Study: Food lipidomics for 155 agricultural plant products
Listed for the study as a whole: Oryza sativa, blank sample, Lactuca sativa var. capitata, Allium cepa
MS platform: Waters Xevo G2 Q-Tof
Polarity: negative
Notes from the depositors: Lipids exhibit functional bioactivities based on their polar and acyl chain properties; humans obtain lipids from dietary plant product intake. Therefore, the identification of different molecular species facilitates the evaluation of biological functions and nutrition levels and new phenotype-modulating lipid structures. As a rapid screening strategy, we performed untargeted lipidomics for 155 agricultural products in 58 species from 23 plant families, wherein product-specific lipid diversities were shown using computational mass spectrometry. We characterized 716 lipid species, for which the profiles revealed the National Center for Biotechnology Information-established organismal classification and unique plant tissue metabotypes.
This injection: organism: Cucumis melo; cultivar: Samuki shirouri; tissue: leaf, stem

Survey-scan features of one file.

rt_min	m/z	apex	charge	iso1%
5.54	995.576	7.0e2	-	-
5.55	992.554	5.5e2	-	-
5.55	991.575	4.1e2	-	-
5.55	1020.563	2.9e2	-	-
5.57	481.461	3.5e2	-	-
5.57	1013.552	2.7e2	-	-
5.57	968.537	2.6e2	-	-
5.57	1010.583	2.4e2	-	-
5.58	1007.537	6.4e2	-	-
5.58	1003.564	6.1e2	-	-
5.58	981.546	4.7e2	1	68
5.58	1009.555	4.6e2	-	-
5.58	219.847	4.6e2	-	-
5.58	979.541	4.2e2	-	-
5.58	1011.555	3.9e2	-	-
5.58	962.555	3.2e2	-	-
5.58	1029.562	2.4e2	-	-
5.59	572.489	6.2e2	-	-
5.59	1002.555	5.8e2	-	-
5.59	1071.376	5.8e2	1	36
5.59	893.646	5.6e2	-	-
5.59	199.808	5.3e2	-	-
5.59	1081.412	4.9e2	1	65
5.61	257.822	3.9e2	-	-
5.61	1014.566	3.2e2	-	-
5.61	144.053	2.5e2	-	-
5.63	1004.547	7.4e2	-	-
5.63	221.840	4.3e2	-	-
5.65	990.500	7.0e2	-	-
5.65	722.476	3.4e2	-	-
5.65	691.430	3.2e2	-	-
5.66	624.483	4.7e2	-	-
5.66	950.720	2.8e2	-	-
5.66	895.680	2.7e2	-	-
5.68	843.591	4.4e2	-	-
5.70	856.637	2.6e2	-	-
5.70	844.642	1.9e2	-	-
5.73	976.740	5.4e2	-	-
5.73	1027.735	3.8e2	-	-
5.73	746.617	3.5e2	-	-
5.73	182.837	2.8e2	-	-
5.73	123.058	2.6e2	-	-
5.73	828.587	2.2e2	-	-
5.73	101.936	2.2e2	-	-
5.74	797.612	5.3e2	-	-
5.74	481.465	4.2e2	-	-
5.74	134.897	2.5e2	-	-
5.76	868.599	5.8e2	-	-
5.76	970.680	3.1e2	-	-
5.78	985.717	5.1e2	-	-
5.78	1048.559	2.6e2	-	-
5.80	955.717	5.7e2	-	-
5.80	984.709	4.8e2	-	-
5.82	800.541	4.6e2	-	-
5.82	910.594	2.6e2	-	-
5.82	873.704	2.3e2	-	-
5.83	887.640	4.5e2	-	-
5.83	144.885	4.0e2	-	-
5.83	924.539	3.4e2	-	-
5.83	485.280	2.3e2	-	-
5.84	982.723	3.4e2	-	-
5.84	868.608	6.5e2	-	-
5.84	671.465	6.5e2	-	-
5.84	898.651	3.9e2	-	-
5.84	558.472	2.8e2	-	-
5.85	939.525	4.7e2	-	-
5.85	922.598	4.0e2	-	-
5.85	127.051	3.2e2	-	-
5.86	886.648	3.2e2	-	-
5.86	1073.729	3.1e2	-	-
5.86	159.977	2.5e2	-	-
5.86	940.692	2.1e2	-	-
5.86	875.647	4.0e2	-	-
5.86	899.647	3.7e2	-	-
5.86	1097.727	3.4e2	-	-
5.86	137.012	2.9e2	-	-
5.86	692.452	2.0e2	-	-
5.87	952.516	2.7e2	-	-
5.87	107.026	2.5e2	-	-
5.87	150.067	2.4e2	-	-
5.87	969.680	2.0e2	-	-
5.87	719.624	5.6e2	-	-
5.87	798.613	4.8e2	-	-
5.87	814.627	4.3e2	-	-
5.87	953.530	4.0e2	-	-
5.87	195.808	3.8e2	-	-
5.87	716.618	2.6e2	-	-
5.87	134.038	2.3e2	-	-
5.87	940.539	2.1e2	-	-
5.87	800.556	4.6e2	-	-
5.87	545.460	3.4e2	-	-
5.87	721.619	3.0e2	-	-
5.87	1070.713	2.4e2	-	-
5.87	159.062	2.3e2	-	-
5.87	689.595	2.2e2	1	67
5.88	1079.741	7.1e2	1	85
5.88	843.618	5.9e2	-	-
5.88	670.462	3.5e2	-	-
5.88	801.626	2.3e2	-	-
5.88	735.540	2.7e2	-	-
5.89	693.451	6.0e2	1	35
5.89	797.619	4.3e2	-	-
5.89	688.602	3.8e2	-	-
5.89	142.881	3.2e2	-	-
5.89	872.613	3.0e2	-	-
5.89	148.051	2.2e2	-	-
5.89	585.507	2.1e2	-	-
5.89	691.438	4.1e2	-	-
5.89	912.672	2.4e2	-	-
5.90	885.648	2.4e2	-	-
5.90	715.625	6.0e2	-	-
5.90	195.811	5.5e2	-	-
5.90	683.634	5.6e2	-	-
5.90	881.641	5.1e2	-	-
5.90	730.649	5.1e2	-	-
5.90	939.522	4.9e2	-	-
5.90	576.515	4.7e2	-	-
5.90	1081.748	2.6e2	-	-
5.91	871.625	5.7e2	-	-
5.91	895.663	5.4e2	1	81
5.91	868.602	4.8e2	-	-
5.91	1079.759	3.3e2	-	-
5.91	766.664	3.3e2	-	-
5.91	199.805	2.3e2	-	-
5.91	106.044	2.3e2	-	-
5.91	101.934	2.9e2	-	-
5.91	981.708	2.4e2	-	-
5.92	1012.687	2.3e2	-	-
5.92	749.648	6.8e2	-	-
5.92	1029.732	4.2e2	-	-
5.92	748.650	4.0e2	-	-
5.92	692.450	3.1e2	-	-
5.93	854.625	7.0e2	-	-
5.94	852.692	6.2e2	-	-
5.94	916.685	5.0e2	-	-
5.95	762.601	4.7e2	-	-
5.95	548.476	2.9e2	-	-
5.95	1030.752	2.4e2	-	-
5.97	855.627	5.8e2	-	-
5.97	724.650	2.2e2	-	-
5.98	855.615	7.0e2	-	-
5.98	731.616	6.1e2	-	-
5.98	732.613	5.8e2	-	-
5.98	691.427	3.5e2	-	-
5.98	869.598	3.2e2	-	-
5.98	936.616	2.6e2	-	-
5.99	897.680	3.1e2	-	-
5.99	735.544	2.9e2	-	-
5.99	779.650	2.7e2	-	-
5.99	123.060	3.1e2	-	-
6.00	137.012	2.3e2	-	-
6.00	1064.577	2.0e2	-	-
6.00	780.604	7.1e2	-	-
6.00	729.617	5.3e2	-	-
6.00	870.624	4.7e2	-	-
6.00	812.618	3.5e2	-	-
6.00	871.652	2.4e2	-	-
6.00	733.613	2.1e2	-	-
6.01	846.655	7.3e2	-	-
6.01	320.717	4.5e2	-	-
6.01	299.197	4.1e2	-	-
6.01	322.713	3.5e2	-	-
6.01	1045.704	2.9e2	-	-
6.01	938.555	6.2e2	-	-
6.01	573.486	4.7e2	-	-
6.01	897.664	3.4e2	-	-
6.01	748.508	2.1e2	-	-
6.02	650.507	5.6e2	-	-
6.02	747.483	4.9e2	-	-
6.02	982.689	4.0e2	-	-
6.02	122.036	4.0e2	-	-
6.02	886.674	3.8e2	-	-
6.02	521.498	3.5e2	-	-
6.02	162.891	3.0e2	-	-
6.02	159.974	2.1e2	-	-
6.02	766.615	3.8e2	-	-
6.02	496.485	3.8e2	-	-
6.03	695.463	2.6e2	-	-
6.03	951.520	2.2e2	-	-
6.03	106.041	2.0e2	-	-
6.03	119.024	1.9e2	-	-
6.05	650.495	6.6e2	-	-
6.05	842.596	2.0e2	-	-
6.06	926.560	5.6e2	-	-
6.06	889.629	4.5e2	-	-
6.06	766.615	3.8e2	-	-
6.06	894.622	3.6e2	-	-
6.07	924.597	5.9e2	-	-
6.07	747.603	5.1e2	-	-
6.07	983.729	3.6e2	-	-
6.07	748.633	3.0e2	-	-
6.07	320.721	2.7e2	-	-
6.07	199.808	2.6e2	-	-
6.07	187.946	2.5e2	-	-
6.07	517.472	5.0e2	-	-
6.07	925.612	3.0e2	-	-
6.07	148.055	2.2e2	-	-
6.08	800.549	2.6e2	-	-
6.09	868.602	4.2e2	-	-
6.09	927.570	4.0e2	-	-
6.09	928.556	3.0e2	-	-
6.09	506.468	2.1e2	-	-
6.11	509.495	5.2e2	-	-
6.11	824.622	3.9e2	-	-
6.11	958.713	3.2e2	-	-
6.11	748.616	2.9e2	-	-
6.12	131.035	2.2e2	-	-
6.13	937.555	6.8e2	1	58
6.13	821.604	4.0e2	-	-
6.13	927.539	3.1e2	-	-
6.13	187.939	1.9e2	-	-
6.14	123.055	7.4e2	-	-
6.14	704.620	6.4e2	-	-
6.14	957.715	4.2e2	-	-
6.14	742.669	3.5e2	-	-
6.14	955.542	2.1e2	-	-
6.15	1031.731	2.0e2	-	-
6.15	666.637	6.6e2	-	-
6.15	1057.765	3.1e2	-	-
6.15	726.649	2.6e2	-	-
6.15	954.518	2.3e2	-	-
6.16	144.879	2.6e2	-	-
6.17	514.498	3.0e2	-	-
6.17	137.011	2.0e2	-	-
6.17	871.672	5.7e2	1	67
6.17	199.804	2.4e2	-	-
6.17	911.632	2.2e2	-	-
6.18	871.656	7.2e2	-	-
6.18	600.534	3.8e2	-	-
6.18	134.034	3.2e2	-	-
6.18	749.506	2.9e2	-	-
6.18	750.519	2.5e2	-	-
6.18	299.202	3.2e2	-	-
6.19	1439.898	6.7e2	1	114
6.19	505.466	5.8e2	-	-
6.19	693.451	4.2e2	-	-
6.19	678.644	2.7e2	-	-
6.19	792.671	2.3e2	-	-
6.19	903.690	2.2e2	-	-
6.21	1066.761	3.2e2	1	70
6.21	123.057	2.4e2	-	-
6.21	797.674	2.3e2	-	-
6.21	148.051	2.3e2	-	-
6.21	742.641	2.2e2	-	-
6.21	794.650	2.0e2	-	-
6.22	806.623	4.6e2	-	-
6.22	877.657	4.6e2	-	-
6.22	902.698	2.8e2	-	-
6.23	725.657	7.1e2	-	-
6.23	902.677	5.7e2	-	-
6.23	851.650	6.4e2	-	-
6.23	670.455	4.1e2	-	-
6.23	695.455	3.3e2	-	-
6.23	822.647	2.9e2	-	-
6.23	873.691	2.4e2	-	-
6.24	1030.761	7.5e2	-	-
6.24	714.617	6.0e2	-	-
6.24	180.843	5.0e2	-	-
6.24	793.661	4.0e2	-	-
6.24	322.715	2.4e2	-	-
6.24	773.652	3.4e2	-	-
6.24	897.684	2.4e2	-	-
6.24	514.505	2.3e2	-	-
6.25	748.622	5.6e2	-	-
6.25	109.041	7.2e2	-	-
6.25	961.720	6.6e2	1	53
6.25	854.652	5.0e2	-	-
6.25	150.067	2.3e2	-	-
6.25	121.041	2.3e2	-	-
6.26	886.692	7.2e2	-	-
6.26	763.593	3.2e2	-	-
6.26	875.656	2.7e2	-	-
6.26	897.698	2.7e2	-	-
6.26	134.038	2.2e2	-	-
6.26	107.026	2.1e2	-	-
6.26	959.741	6.4e2	1	53
6.26	935.715	4.4e2	-	-
6.26	144.883	4.3e2	-	-
6.26	915.659	3.6e2	-	-
6.26	221.842	2.6e2	-	-
6.26	873.668	2.1e2	-	-
6.26	945.744	6.2e2	1	39
6.26	960.727	5.1e2	-	-
6.26	1439.896	5.1e2	-	-
6.26	824.611	2.4e2	-	-
6.27	691.439	5.0e2	-	-
6.27	695.461	5.0e2	-	-
6.27	1092.755	2.7e2	-	-
6.27	996.707	2.3e2	-	-
6.27	535.513	2.2e2	-	-
6.27	871.641	2.0e2	-	-
6.27	854.645	5.0e2	-	-
6.27	926.664	3.2e2	-	-
6.28	601.518	6.6e2	-	-
6.28	871.577	3.8e2	-	-
6.29	887.677	4.0e2	-	-
6.29	940.572	3.5e2	-	-
6.29	950.615	2.7e2	-	-
6.29	820.609	2.4e2	-	-
6.29	875.662	3.4e2	-	-
6.29	962.727	2.7e2	-	-
6.29	124.055	2.4e2	-	-
6.30	868.598	3.4e2	-	-
6.30	195.811	6.9e2	-	-
6.30	915.676	2.9e2	-	-
6.31	876.664	3.2e2	-	-
6.31	1057.737	6.1e2	-	-
6.31	199.807	4.7e2	-	-
6.31	695.457	3.8e2	-	-
6.31	601.526	3.8e2	-	-
6.32	137.012	2.8e2	-	-
6.32	748.613	2.4e2	-	-
6.32	875.651	3.6e2	-	-
6.32	139.052	2.3e2	-	-
6.33	870.646	3.6e2	-	-
6.33	694.459	3.5e2	-	-
6.34	871.558	5.8e2	-	-
6.34	1047.742	3.7e2	-	-
6.34	672.481	3.3e2	-	-
6.35	1056.782	2.0e2	-	-
6.36	142.882	2.4e2	-	-
6.38	828.647	4.7e2	-	-
6.38	871.662	3.7e2	-	-
6.38	673.490	2.3e2	-	-
6.39	744.657	4.4e2	-	-
6.39	257.827	2.6e2	-	-
6.39	747.635	2.3e2	-	-
6.39	1464.910	2.1e2	-	-
6.39	757.680	4.7e2	-	-
6.39	743.653	4.0e2	-	-
6.39	695.467	3.6e2	-	-
6.39	559.474	3.1e2	-	-
6.39	914.701	2.1e2	-	-
6.39	746.647	4.8e2	-	-
6.39	123.057	4.5e2	-	-
6.39	748.634	3.0e2	1	52
6.39	1440.887	2.6e2	-	-
6.40	1055.783	4.4e2	-	-
6.40	870.631	4.0e2	-	-
6.40	136.053	2.8e2	-	-
6.40	1056.767	2.8e2	-	-
6.40	1444.939	2.2e2	-	-
6.40	773.656	7.3e2	-	-
6.40	911.707	3.7e2	-	-
6.40	107.027	2.9e2	-	-
6.40	734.456	2.9e2	-	-
6.40	322.712	2.6e2	-	-
6.40	828.571	2.6e2	-	-
6.41	938.532	3.9e2	-	-
6.41	144.883	2.8e2	-	-
6.41	519.475	2.6e2	-	-
6.41	603.543	2.5e2	-	-
6.42	670.456	4.9e2	-	-
6.42	873.673	3.1e2	-	-
6.42	1068.758	2.3e2	-	-
6.42	1007.772	7.4e2	-	-
6.42	937.525	4.5e2	-	-
6.42	1069.769	2.7e2	-	-
6.42	691.440	6.7e2	-	-
6.42	758.645	6.3e2	-	-
6.42	868.620	2.3e2	-	-
6.43	671.469	6.8e2	-	-
6.43	951.516	2.7e2	-	-
6.43	672.482	3.9e2	-	-
6.43	743.659	3.2e2	-	-
6.43	148.053	2.6e2	-	-
6.43	137.038	2.5e2	-	-
6.43	525.510	2.4e2	-	-
6.43	1558.073	2.1e2	-	-
6.44	187.944	4.2e2	-	-
6.44	756.450	2.3e2	-	-
6.44	137.008	2.3e2	-	-
6.44	764.619	2.2e2	-	-
6.44	299.206	5.4e2	-	-
6.44	144.884	3.5e2	-	-
6.44	786.671	3.3e2	-	-
6.44	694.457	2.3e2	-	-
6.44	747.654	2.0e2	-	-
6.44	1090.748	2.0e2	-	-
6.45	873.688	3.7e2	-	-
6.45	121.041	2.8e2	-	-
6.45	696.468	2.9e2	-	-
6.45	1557.039	2.4e2	-	-
6.45	123.053	2.3e2	-	-
6.45	938.559	5.0e2	-	-
6.45	1008.773	3.1e2	-	-
6.45	954.515	2.9e2	-	-
6.46	221.841	2.8e2	-	-
6.46	768.674	7.1e2	1	73
6.46	691.433	7.0e2	-	-
6.46	107.025	4.0e2	-	-
6.46	136.050	3.9e2	-	-
6.46	882.651	3.8e2	1	72
6.46	730.633	3.1e2	-	-
6.46	868.610	3.0e2	-	-
6.46	670.444	2.8e2	-	-
6.46	519.479	2.0e2	-	-
6.47	199.808	4.2e2	-	-
6.47	729.635	3.2e2	-	-
6.47	320.715	2.4e2	-	-
